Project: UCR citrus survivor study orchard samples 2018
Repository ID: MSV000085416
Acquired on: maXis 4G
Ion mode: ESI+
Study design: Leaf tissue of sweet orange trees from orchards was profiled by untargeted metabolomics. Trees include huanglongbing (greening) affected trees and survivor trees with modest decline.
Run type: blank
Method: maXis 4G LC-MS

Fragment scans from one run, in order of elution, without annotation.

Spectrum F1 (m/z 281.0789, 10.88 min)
```
281.0807 -> I=1.000
135.1169 -> I=0.188
111.1194 -> I=0.184
220.1369 -> I=0.184
274.9077 -> I=0.184
279.1797 -> I=0.165
177.1588 -> I=0.146
221.9534 -> I=0.134
158.8898 -> I=0.130
189.8764 -> I=0.126
137.0942 -> I=0.123
156.8963 -> I=0.123
101.9402 -> I=0.107
249.1364 -> I=0.107
246.1914 -> I=0.100
263.2340 -> I=0.100
241.2439 -> I=0.092
259.9012 -> I=0.092
```

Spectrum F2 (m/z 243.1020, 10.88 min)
```
243.0998 -> I=1.000
189.0561 -> I=0.785
131.0501 -> I=0.467
187.0402 -> I=0.188
190.0606 -> I=0.187
201.0567 -> I=0.172
173.0600 -> I=0.133
189.0255 -> I=0.130
200.0478 -> I=0.115
168.0649 -> I=0.104
192.8769 -> I=0.076
175.0381 -> I=0.073
188.0696 -> I=0.064
153.0672 -> I=0.061
172.0896 -> I=0.058
145.0611 -> I=0.057
228.0704 -> I=0.057
130.0751 -> I=0.054
```

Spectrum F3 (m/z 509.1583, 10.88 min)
```
281.0775 -> I=1.000
251.0685 -> I=0.474
299.0930 -> I=0.227
507.2942 -> I=0.140
111.1166 -> I=0.120
282.0842 -> I=0.105
183.0445 -> I=0.087
251.0049 -> I=0.087
438.1361 -> I=0.071
300.0894 -> I=0.069
182.0848 -> I=0.067
429.1872 -> I=0.067
150.9397 -> I=0.065
321.1289 -> I=0.065
117.0891 -> I=0.064
205.1231 -> I=0.064
246.0439 -> I=0.064
168.0349 -> I=0.062
```

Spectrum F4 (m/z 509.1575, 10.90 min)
```
281.0805 -> I=1.000
251.0706 -> I=0.514
282.0777 -> I=0.211
346.8020 -> I=0.157
299.0824 -> I=0.151
265.0797 -> I=0.136
267.1293 -> I=0.133
317.2068 -> I=0.130
467.6699 -> I=0.130
185.8933 -> I=0.124
151.0264 -> I=0.112
251.1295 -> I=0.112
489.3479 -> I=0.109
228.2341 -> I=0.106
244.0748 -> I=0.106
269.0753 -> I=0.103
275.1472 -> I=0.103
299.2086 -> I=0.103
```

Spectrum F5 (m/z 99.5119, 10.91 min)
```
88.0043 -> I=1.000
97.0082 -> I=0.750
98.0091 -> I=0.194
89.0006 -> I=0.175
92.9986 -> I=0.111
91.0063 -> I=0.108
```

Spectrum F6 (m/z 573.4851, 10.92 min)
```
345.2381 -> I=1.000
349.1409 -> I=0.783
573.4898 -> I=0.742
350.1464 -> I=0.483
243.1807 -> I=0.363
81.0306 -> I=0.308
346.2462 -> I=0.304
571.2720 -> I=0.221
570.2845 -> I=0.188
310.9687 -> I=0.183
153.0883 -> I=0.171
146.1073 -> I=0.167
193.0817 -> I=0.167
315.0118 -> I=0.167
183.0577 -> I=0.158
323.1708 -> I=0.158
434.9995 -> I=0.158
526.8618 -> I=0.158
```

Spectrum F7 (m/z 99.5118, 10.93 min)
```
97.0096 -> I=1.000
88.0030 -> I=0.631
89.0900 -> I=0.209
88.9998 -> I=0.160
98.0053 -> I=0.151
86.9380 -> I=0.116
88.9377 -> I=0.116
```

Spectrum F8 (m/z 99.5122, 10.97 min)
```
97.0097 -> I=1.000
79.9959 -> I=0.398
88.0066 -> I=0.323
98.0044 -> I=0.145
79.0003 -> I=0.130
82.9018 -> I=0.067
89.0145 -> I=0.045
```

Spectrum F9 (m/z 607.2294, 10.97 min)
```
349.1418 -> I=1.000
350.1451 -> I=0.210
244.1766 -> I=0.107
281.0846 -> I=0.098
146.0294 -> I=0.061
123.0788 -> I=0.060
386.0976 -> I=0.053
177.1175 -> I=0.052
128.0515 -> I=0.047
554.1460 -> I=0.047
126.0602 -> I=0.044
489.1785 -> I=0.044
304.0696 -> I=0.043
264.8334 -> I=0.041
400.9151 -> I=0.041
399.1964 -> I=0.039
444.1837 -> I=0.039
402.7451 -> I=0.038
```

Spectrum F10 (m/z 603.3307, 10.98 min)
```
349.1401 -> I=1.000
345.2386 -> I=0.321
281.0816 -> I=0.227
350.1554 -> I=0.183
125.0560 -> I=0.128
113.0556 -> I=0.116
81.0281 -> I=0.103
124.0074 -> I=0.094
170.0015 -> I=0.090
601.4780 -> I=0.088
203.0457 -> I=0.084
327.1416 -> I=0.080
346.2509 -> I=0.080
415.3140 -> I=0.080
601.3082 -> I=0.074
123.1191 -> I=0.073
233.0866 -> I=0.073
265.1249 -> I=0.073
```

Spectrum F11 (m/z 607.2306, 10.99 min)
```
349.1396 -> I=1.000
350.1485 -> I=0.427
299.0919 -> I=0.111
125.0581 -> I=0.100
445.1219 -> I=0.092
244.1788 -> I=0.082
351.1359 -> I=0.079
177.0914 -> I=0.074
195.0960 -> I=0.070
346.2404 -> I=0.070
183.0976 -> I=0.064
244.0047 -> I=0.060
546.4587 -> I=0.058
223.0623 -> I=0.057
346.3169 -> I=0.057
390.1638 -> I=0.057
210.0182 -> I=0.054
371.0203 -> I=0.054
```

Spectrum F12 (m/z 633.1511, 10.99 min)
```
633.1499 -> I=1.000
299.0563 -> I=0.057
349.1446 -> I=0.042
289.0859 -> I=0.033
440.4135 -> I=0.033
631.3739 -> I=0.033
226.0585 -> I=0.031
307.1814 -> I=0.030
358.0676 -> I=0.030
431.0759 -> I=0.030
618.3604 -> I=0.030
141.0926 -> I=0.029
143.0751 -> I=0.029
227.0388 -> I=0.028
618.5459 -> I=0.028
195.0797 -> I=0.027
250.8274 -> I=0.027
304.2610 -> I=0.027
```

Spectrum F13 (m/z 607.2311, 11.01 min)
```
349.1425 -> I=1.000
350.1437 -> I=0.317
355.0746 -> I=0.221
371.1024 -> I=0.195
346.2458 -> I=0.097
225.0377 -> I=0.087
281.0444 -> I=0.064
285.0092 -> I=0.063
605.2739 -> I=0.052
345.2538 -> I=0.049
250.9633 -> I=0.049
173.0009 -> I=0.047
90.9743 -> I=0.044
227.0348 -> I=0.042
319.2414 -> I=0.039
531.4012 -> I=0.039
167.0529 -> I=0.038
207.0305 -> I=0.038
```

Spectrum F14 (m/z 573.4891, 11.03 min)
```
349.1438 -> I=1.000
345.2421 -> I=0.517
381.2131 -> I=0.229
346.2413 -> I=0.211
125.0570 -> I=0.205
123.0435 -> I=0.176
259.0985 -> I=0.152
237.1110 -> I=0.133
81.0289 -> I=0.128
239.0446 -> I=0.125
531.2827 -> I=0.115
243.1714 -> I=0.109
167.0746 -> I=0.104
350.1416 -> I=0.101
443.2253 -> I=0.099
212.1750 -> I=0.096
228.0905 -> I=0.091
240.2413 -> I=0.091
```

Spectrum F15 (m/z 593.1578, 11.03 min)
```
349.1447 -> I=1.000
350.1464 -> I=0.331
265.0816 -> I=0.232
124.0549 -> I=0.160
248.0544 -> I=0.135
132.9902 -> I=0.130
591.4328 -> I=0.130
266.1732 -> I=0.120
534.4418 -> I=0.117
412.7375 -> I=0.109
401.0002 -> I=0.107
240.0876 -> I=0.104
222.9387 -> I=0.097
250.1626 -> I=0.097
197.0864 -> I=0.094
346.7841 -> I=0.094
329.2301 -> I=0.089
215.0230 -> I=0.086
```

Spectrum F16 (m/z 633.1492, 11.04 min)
```
633.1500 -> I=1.000
403.1930 -> I=0.050
266.9970 -> I=0.038
373.1037 -> I=0.037
224.0735 -> I=0.032
223.0669 -> I=0.029
631.3181 -> I=0.029
389.2762 -> I=0.027
417.9857 -> I=0.027
338.1022 -> I=0.026
351.2155 -> I=0.026
631.5126 -> I=0.025
629.5812 -> I=0.023
349.1571 -> I=0.022
630.3053 -> I=0.022
631.4339 -> I=0.022
408.3225 -> I=0.021
279.1711 -> I=0.019
```

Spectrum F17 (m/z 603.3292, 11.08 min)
```
349.1417 -> I=1.000
345.2388 -> I=0.500
243.1769 -> I=0.255
350.1555 -> I=0.230
346.2506 -> I=0.145
299.0972 -> I=0.115
136.0804 -> I=0.112
600.5150 -> I=0.107
80.9481 -> I=0.105
125.0609 -> I=0.102
181.1606 -> I=0.099
258.0901 -> I=0.094
295.0093 -> I=0.094
474.1762 -> I=0.094
410.2075 -> I=0.092
181.0770 -> I=0.087
278.1020 -> I=0.087
550.7935 -> I=0.087
```

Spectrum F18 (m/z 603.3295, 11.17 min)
```
349.1385 -> I=1.000
345.2395 -> I=0.432
125.0568 -> I=0.200
281.0703 -> I=0.139
223.0969 -> I=0.110
350.1389 -> I=0.107
278.1498 -> I=0.105
199.1299 -> I=0.102
183.0350 -> I=0.100
194.1620 -> I=0.100
197.0750 -> I=0.098
555.9962 -> I=0.098
183.1028 -> I=0.095
160.0308 -> I=0.093
348.3432 -> I=0.090
361.2693 -> I=0.088
584.4013 -> I=0.085
600.5748 -> I=0.085
```

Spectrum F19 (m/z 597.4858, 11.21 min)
```
597.4907 -> I=1.000
259.0942 -> I=0.270
311.2906 -> I=0.256
260.0950 -> I=0.223
340.3636 -> I=0.223
87.0455 -> I=0.214
123.1151 -> I=0.214
193.9619 -> I=0.209
314.9807 -> I=0.209
349.2018 -> I=0.205
471.2735 -> I=0.205
181.1602 -> I=0.195
594.2914 -> I=0.186
281.1659 -> I=0.181
593.2668 -> I=0.181
95.0457 -> I=0.172
511.6678 -> I=0.172
243.1683 -> I=0.163
```

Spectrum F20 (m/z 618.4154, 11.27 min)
```
360.3240 -> I=1.000
361.3285 -> I=0.270
281.0826 -> I=0.204
282.0831 -> I=0.189
299.0904 -> I=0.146
559.4387 -> I=0.106
249.1876 -> I=0.090
461.2223 -> I=0.079
517.0512 -> I=0.077
615.4464 -> I=0.077
503.4713 -> I=0.076
106.0714 -> I=0.070
229.0886 -> I=0.067
382.1558 -> I=0.067
274.0487 -> I=0.065
263.1106 -> I=0.063
427.2756 -> I=0.061
613.0113 -> I=0.061
```

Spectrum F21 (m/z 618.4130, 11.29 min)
```
360.3231 -> I=1.000
281.0797 -> I=0.627
361.3327 -> I=0.343
251.1376 -> I=0.309
615.3060 -> I=0.233
359.1990 -> I=0.225
561.2957 -> I=0.212
181.0880 -> I=0.208
293.1726 -> I=0.191
139.0314 -> I=0.182
533.2582 -> I=0.178
321.1607 -> I=0.174
615.4959 -> I=0.165
297.1295 -> I=0.161
115.0782 -> I=0.157
362.3209 -> I=0.157
445.1918 -> I=0.157
252.0574 -> I=0.148
```

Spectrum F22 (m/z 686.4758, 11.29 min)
```
349.1443 -> I=1.000
350.1435 -> I=0.427
360.3218 -> I=0.287
422.2324 -> I=0.150
380.1354 -> I=0.137
572.8743 -> I=0.137
240.1328 -> I=0.130
293.1348 -> I=0.130
155.1140 -> I=0.127
221.1502 -> I=0.123
667.1760 -> I=0.123
240.0885 -> I=0.120
564.5306 -> I=0.120
345.1509 -> I=0.117
353.7276 -> I=0.117
361.3220 -> I=0.113
345.2478 -> I=0.110
377.1505 -> I=0.110
```

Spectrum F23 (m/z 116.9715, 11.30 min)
```
116.9710 -> I=1.000
75.9354 -> I=0.600
112.9653 -> I=0.564
99.0820 -> I=0.527
88.0489 -> I=0.418
```

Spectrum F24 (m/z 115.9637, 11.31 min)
```
115.9644 -> I=1.000
102.9450 -> I=0.217
94.0611 -> I=0.179
```

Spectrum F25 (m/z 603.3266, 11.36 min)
```
349.1402 -> I=1.000
345.2350 -> I=0.427
350.1459 -> I=0.160
81.0282 -> I=0.142
101.0627 -> I=0.142
156.0882 -> I=0.116
270.1393 -> I=0.110
379.1678 -> I=0.108
185.0839 -> I=0.105
243.1740 -> I=0.105
563.2578 -> I=0.105
259.0970 -> I=0.102
281.1326 -> I=0.102
137.0549 -> I=0.096
390.1580 -> I=0.096
601.5223 -> I=0.096
82.9333 -> I=0.093
130.9991 -> I=0.093
```

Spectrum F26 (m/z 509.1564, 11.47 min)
```
281.0770 -> I=1.000
251.0659 -> I=0.678
282.0758 -> I=0.272
299.0833 -> I=0.249
252.0621 -> I=0.186
265.0806 -> I=0.154
123.0430 -> I=0.144
378.7146 -> I=0.121
125.0627 -> I=0.111
237.2305 -> I=0.111
223.0906 -> I=0.103
507.1905 -> I=0.098
137.0571 -> I=0.093
224.0994 -> I=0.086
278.0839 -> I=0.086
283.0763 -> I=0.086
238.1160 -> I=0.083
250.9985 -> I=0.083
```

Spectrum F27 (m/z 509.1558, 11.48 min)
```
281.0784 -> I=1.000
251.0672 -> I=0.464
265.0806 -> I=0.200
299.0844 -> I=0.118
282.0797 -> I=0.116
270.0802 -> I=0.087
229.0423 -> I=0.084
247.0728 -> I=0.080
209.0831 -> I=0.072
183.1017 -> I=0.070
249.1058 -> I=0.070
137.0586 -> I=0.068
184.8885 -> I=0.068
205.1155 -> I=0.068
253.1038 -> I=0.068
90.9777 -> I=0.067
195.0746 -> I=0.063
295.1478 -> I=0.063
```

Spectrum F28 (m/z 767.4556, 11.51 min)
```
767.4573 -> I=1.000
578.5082 -> I=0.156
271.0373 -> I=0.140
325.2053 -> I=0.140
467.2547 -> I=0.140
313.2774 -> I=0.111
393.2550 -> I=0.108
193.0900 -> I=0.105
319.2241 -> I=0.105
489.2077 -> I=0.105
387.7633 -> I=0.102
233.0205 -> I=0.100
180.9838 -> I=0.097
282.2773 -> I=0.097
440.3235 -> I=0.097
265.1915 -> I=0.094
178.9996 -> I=0.092
203.0173 -> I=0.092
```

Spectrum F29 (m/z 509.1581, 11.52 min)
```
281.0777 -> I=1.000
251.0676 -> I=0.533
282.0823 -> I=0.163
252.0730 -> I=0.137
265.0883 -> I=0.114
299.0815 -> I=0.114
348.9754 -> I=0.098
217.1175 -> I=0.080
254.9854 -> I=0.075
257.2671 -> I=0.075
242.8448 -> I=0.073
184.8950 -> I=0.071
451.1970 -> I=0.071
465.9629 -> I=0.071
473.3673 -> I=0.071
276.9532 -> I=0.069
321.0913 -> I=0.069
369.2242 -> I=0.069
```

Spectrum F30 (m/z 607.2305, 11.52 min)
```
349.1405 -> I=1.000
350.1494 -> I=0.170
605.3992 -> I=0.125
417.3712 -> I=0.073
111.0761 -> I=0.065
285.1252 -> I=0.062
184.0768 -> I=0.058
243.1730 -> I=0.058
432.9670 -> I=0.058
335.1810 -> I=0.055
97.0626 -> I=0.054
173.9930 -> I=0.051
227.0199 -> I=0.051
315.1118 -> I=0.051
282.2752 -> I=0.049
353.2643 -> I=0.047
587.4332 -> I=0.047
184.1037 -> I=0.045
```
